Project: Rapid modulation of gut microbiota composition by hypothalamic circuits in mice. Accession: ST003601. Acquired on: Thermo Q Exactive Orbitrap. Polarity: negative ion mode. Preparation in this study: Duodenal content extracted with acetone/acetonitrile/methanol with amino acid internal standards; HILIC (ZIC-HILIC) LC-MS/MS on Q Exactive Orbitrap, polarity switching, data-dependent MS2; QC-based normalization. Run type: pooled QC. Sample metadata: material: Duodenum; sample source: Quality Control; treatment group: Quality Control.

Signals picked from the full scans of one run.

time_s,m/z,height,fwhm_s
217,146.037,3.4e4,23
217,151.016,3.2e4,20
217,375.275,3.0e4,20
221,136.864,3.2e5,36
221,148.025,3.2e5,20
221,330.024,2.8e5,16
221,699.499,2.1e5,46
221,296.081,1.7e5,16
221,850.369,1.1e5,20
221,280.078,8.8e4,13
221,334.032,7.5e4,16
221,286.041,4.5e4,16
221,170.055,4.2e4,39
221,194.990,4.1e4,114
221,192.068,2.0e4,39
224,131.047,5.6e5,13
224,671.466,2.8e5,36
224,88.041,1.5e5,13
224,192.034,1.4e5,20
224,217.083,1.2e5,13
224,333.028,1.1e5,20
224,247.063,8.9e4,26
224,367.093,7.2e4,20
224,138.861,5.7e4,36
224,106.006,5.2e4,166
224,176.003,4.9e4,13
224,152.032,4.7e4,13
224,88.005,4.1e4,46
224,161.027,3.2e4,23
224,149.033,3.1e4,16
224,325.239,2.8e4,23
224,91.022,2.5e4,23
227,134.866,6.4e5,59
227,304.097,2.2e5,20
227,335.135,7.6e4,13
227,182.976,7.1e4,46
227,157.873,4.7e4,29
227,186.042,4.0e4,16
227,129.032,3.6e4,95
227,145.063,3.5e4,26
227,304.087,2.9e4,33
227,182.970,2.9e4,39
231,91.002,5.0e5,39
231,182.998,2.9e5,91
231,142.052,1.5e5,23
231,397.096,1.3e5,20
231,502.290,1.1e5,30
231,306.102,9.9e4,16
231,499.254,6.9e4,29
231,340.074,6.7e4,13
231,403.161,5.0e4,16
231,498.586,4.2e4,26
231,277.507,3.4e4,39
231,79.956,3.1e4,46
231,141.032,3.0e4,33
234,258.991,2.9e5,20
234,194.998,1.3e5,16
234,499.331,9.3e4,23
234,201.024,5.3e4,16
234,497.993,3.4e4,26
234,70.948,1.8e4,39
237,498.305,6.9e5,59
237,479.149,8.0e4,20
237,80.966,5.5e4,26
237,124.826,5.1e4,33
237,185.057,3.9e4,20
240,498.339,1.4e5,26
240,329.030,1.1e5,16
240,350.128,1.0e5,16
240,91.991,7.3e4,13
240,498.350,6.8e4,39
240,349.151,6.8e4,16
240,543.278,5.0e4,13
240,79.956,3.0e4,20
244,484.274,2.1e5,26
244,394.154,1.2e5,20
244,151.008,4.8e4,16
244,90.985,2.8e4,20
247,128.070,8.8e4,20
247,226.003,8.6e4,13
247,237.044,5.6e4,39
250,512.299,2.3e5,13
250,163.008,9.3e4,23
250,303.018,4.6e4,13
253,515.268,7.1e5,19
253,176.057,1.5e5,16
253,294.138,8.1e4,13
253,334.097,5.7e4,13
253,129.938,2.4e4,19
257,373.173,2.3e5,16
257,494.312,1.7e5,16
257,556.332,1.6e5,19
257,199.038,1.1e5,16
257,209.067,8.1e4,26
257,245.114,7.5e4,16
257,310.177,6.6e4,13
257,769.506,6.1e4,26
257,236.053,6.1e4,13
257,478.212,5.3e4,13
257,136.053,5.2e4,130
257,179.036,4.1e4,32
257,221.031,2.6e4,29
257,295.228,2.3e4,16
260,494.258,5.8e5,19
260,103.005,4.5e5,26
260,253.060,3.2e5,16
260,173.058,2.2e5,16
260,208.029,1.9e5,16
260,528.263,1.5e5,26
260,261.109,1.3e5,13
260,191.057,1.3e5,13
260,255.057,1.1e5,13
260,771.521,6.5e4,23
260,183.057,5.8e4,36
260,647.345,5.7e4,45
260,716.383,5.7e4,16
260,166.052,5.6e4,19
260,416.193,5.4e4,23
260,173.047,4.0e4,19
260,201.035,3.5e4,13
260,181.019,3.4e4,13
263,134.049,6.7e5,16
263,119.036,5.2e5,55
263,329.085,4.5e5,13
263,280.078,4.2e5,16
263,304.063,4.1e5,13
263,773.537,2.9e5,26
263,329.103,2.7e5,19
263,266.089,1.2e5,16
263,356.121,1.2e5,13
263,511.255,9.4e4,32
263,186.078,8.6e4,29
263,521.239,8.1e4,22
263,114.021,7.8e4,49
263,377.146,4.9e4,22
263,137.000,4.9e4,19
263,115.016,4.5e4,55
263,364.128,3.9e4,19
263,666.164,2.8e4,91
266,218.067,3.7e5,19
266,775.551,1.6e5,26
266,251.060,1.3e5,22
266,371.194,9.5e4,19
266,200.032,8.6e4,13
266,69.009,8.4e4,59
266,439.161,8.3e4,29
266,182.924,7.0e4,114
266,761.538,4.5e4,22
266,220.977,4.5e4,16
266,158.047,3.9e4,19
266,112.955,2.1e4,29
270,554.317,6.8e5,22
270,745.504,4.6e5,22
270,135.026,4.3e5,16
270,130.052,1.6e5,29
270,351.116,1.2e5,19
270,422.153,9.2e4,16
270,135.075,8.7e4,16
270,112.991,7.3e4,68
270,91.012,6.2e4,49
270,376.119,5.9e4,16
270,121.031,5.3e4,72
270,328.152,4.9e4,13
270,145.925,2.5e4,72
273,273.020,6.1e5,52
273,173.006,5.3e5,16
273,182.983,4.2e5,78
273,225.063,2.6e5,26
273,198.028,2.6e5,13
273,288.120,2.5e5,19
273,282.067,2.2e5,16
273,229.006,2.1e5,88
273,296.982,1.8e5,65
273,156.031,1.7e5,16
273,330.024,1.7e5,29
273,255.010,1.3e5,49
273,359.158,1.3e5,16
273,270.146,1.1e5,13
273,324.097,1.1e5,26
273,183.005,1.1e5,32
273,220.963,7.6e4,59
273,310.932,6.5e4,59
273,140.011,6.3e4,117
273,92.026,5.9e4,13
273,137.000,4.9e4,13
273,312.929,4.3e4,42
273,334.032,3.1e4,32
273,403.198,3.0e4,26
273,721.505,2.3e4,13
273,79.957,2.2e4,22
276,245.984,4.6e5,42
276,135.037,4.1e5,16
276,337.039,1.6e5,29
276,203.020,1.1e5,16
276,241.047,8.9e4,23
276,401.146,6.7e4,23
276,385.210,6.5e4,16
276,143.036,5.2e4,19
276,564.214,4.6e4,16
276,387.130,3.7e4,16
276,339.200,3.7e4,59
276,313.239,3.0e4,72
276,527.269,2.9e4,23
276,380.176,2.8e4,32
276,351.069,2.5e4,39
276,179.057,2.3e4,36
279,263.038,1.9e5,23
279,296.081,1.3e5,23
279,350.128,1.0e5,29
279,308.081,9.9e4,13
279,101.025,8.9e4,32
279,132.032,8.6e4,20
279,186.042,7.5e4,29
279,290.082,6.5e4,23
279,205.036,5.6e4,81
279,499.274,4.6e4,23
279,430.194,4.2e4,23
279,90.990,4.2e4,68
279,503.156,4.0e4,13
279,401.182,2.4e4,29
279,128.930,2.3e4,30
282,131.036,5.1e5,26
282,169.052,4.7e5,55
282,66.010,4.6e5,72
282,133.016,3.3e5,36
282,239.078,2.8e5,23
282,71.014,2.5e5,39
282,533.166,2.1e5,23
282,113.026,1.9e5,26
282,276.989,1.4e5,26
282,329.081,1.0e5,23
282,100.005,9.1e4,52
282,240.065,8.1e4,13
282,278.986,8.0e4,20
282,243.992,7.4e4,23
282,85.005,6.9e4,39
282,204.089,4.3e4,13
282,430.209,4.3e4,13
286,570.311,3.3e5,26
286,83.026,3.2e5,59
286,134.896,1.6e5,23
286,347.135,1.5e5,20
286,163.062,1.1e5,23
286,84.010,9.7e4,59
286,197.044,9.0e4,13
286,170.025,5.6e4,13
286,157.873,4.8e4,17
286,109.042,4.8e4,131
286,91.022,4.0e4,52
286,232.932,3.8e4,26
286,140.000,3.3e4,42
286,127.053,2.8e4,42
286,190.930,2.5e4,20
289,134.866,6.3e5,26
289,250.068,6.3e5,17
289,291.083,3.9e5,17
289,281.055,3.7e5,13
289,223.050,3.4e5,17
289,308.074,1.5e5,13
289,245.078,1.3e5,13
289,236.060,1.2e5,13
289,283.052,1.2e5,13
289,143.000,1.2e5,33
289,139.005,1.2e5,59
289,124.017,1.0e5,69
289,225.047,1.0e5,17
289,265.082,1.0e5,13
289,127.016,9.6e4,59
289,702.367,8.8e4,13
289,229.010,8.7e4,232
289,138.021,8.6e4,75
289,122.977,8.1e4,49
289,145.063,7.9e4,20
289,82.947,7.4e4,62
289,417.200,6.7e4,17
289,453.176,6.0e4,13
289,205.072,4.9e4,13
289,453.286,3.9e4,124
289,128.961,3.9e4,46
289,128.012,3.6e4,13
289,165.020,3.6e4,39
289,268.005,3.6e4,42
289,232.046,3.5e4,20
289,172.099,3.1e4,20
292,133.016,4.7e5,16
292,160.843,4.2e5,17
292,231.932,3.8e5,30
292,175.026,3.2e5,49
292,186.026,3.2e5,30
292,182.998,3.0e5,111
292,157.028,3.0e5,13
292,207.052,2.6e5,23
292,259.022,2.2e5,23
292,241.013,1.6e5,46
292,332.147,1.2e5,13
292,189.042,1.2e5,17
292,286.041,1.1e5,26
292,530.279,1.1e5,20
292,556.332,1.0e5,23
292,188.023,1.0e5,23
292,211.029,9.8e4,52
292,72.993,9.0e4,59
292,507.223,8.3e4,20
292,155.875,7.6e4,20
292,126.021,7.6e4,65
292,268.031,7.4e4,30
292,738.509,6.6e4,30
292,368.123,6.5e4,13
292,185.014,6.3e4,20
292,392.175,5.8e4,23
292,182.922,5.5e4,13
292,163.909,5.5e4,13
292,403.184,5.2e4,23
292,162.895,5.0e4,39
292,137.000,5.0e4,49
292,238.021,4.7e4,33
292,153.024,4.7e4,17
292,189.859,4.3e4,13
292,218.013,3.9e4,23
292,116.930,3.4e4,42
292,152.988,3.0e4,26
292,146.037,2.9e4,26
296,105.020,7.0e5,43
296,421.136,6.6e5,16
296,162.840,4.5e5,17
296,245.114,3.2e5,17
296,136.864,3.0e5,26
296,440.169,2.6e5,16
296,411.108,2.5e5,13
296,99.010,2.3e5,36
296,237.026,1.8e5,56
296,375.132,1.7e5,16
296,164.837,1.7e5,13
296,225.008,1.6e5,23
296,155.000,1.6e5,49
296,467.189,1.3e5,13
296,255.088,1.3e5,13
296,211.002,1.2e5,26
296,359.157,1.1e5,13
296,201.054,1.1e5,13
296,191.020,9.9e4,30
296,236.005,9.6e4,56
296,116.908,8.8e4,33
296,189.005,8.2e4,30
296,156.006,7.9e4,33
296,395.134,7.7e4,36
296,208.986,7.6e4,39
296,213.000,7.6e4,17
296,204.070,7.1e4,52
296,187.862,6.8e4,17
296,88.989,6.5e4,43
296,392.139,6.2e4,33
296,305.013,6.2e4,36
296,140.987,6.0e4,26
296,80.966,5.5e4,30
296,138.972,5.5e4,42
296,138.861,5.1e4,20
296,674.355,5.0e4,20
296,110.977,4.9e4,42
296,318.963,4.7e4,46
296,164.048,4.3e4,65
296,187.942,4.1e4,43
296,577.160,3.8e4,17
296,193.036,3.3e4,49
296,177.042,3.3e4,56
296,107.995,3.2e4,42
296,168.031,2.7e4,26
296,255.073,2.6e4,23
299,291.098,6.0e5,20
299,183.005,1.4e5,40
299,327.075,1.1e5,13
299,159.031,7.7e4,40
299,330.131,5.9e4,26
299,120.040,3.8e4,42
299,453.305,3.1e4,59
299,327.233,3.1e4,20
302,111.010,1.9e5,36
302,539.181,9.8e4,20
302,110.026,8.0e4,26
302,122.026,4.4e4,72
302,160.898,4.4e4,59
302,88.005,4.2e4,81
302,129.937,3.2e4,23
306,357.055,3.4e5,13
306,187.004,2.9e5,16
306,756.342,2.3e5,20
306,333.094,2.1e5,16
306,371.006,1.9e5,13
306,349.089,1.7e5,13
306,85.030,1.5e5,33
306,91.028,1.4e5,13
306,151.020,1.4e5,13
306,140.037,1.0e5,43
306,200.057,9.2e4,13
306,487.132,8.8e4,13
306,162.032,6.3e4,59
306,278.969,6.0e4,13
306,244.059,4.5e4,13
306,124.042,3.6e4,13
309,664.303,1.7e5,16
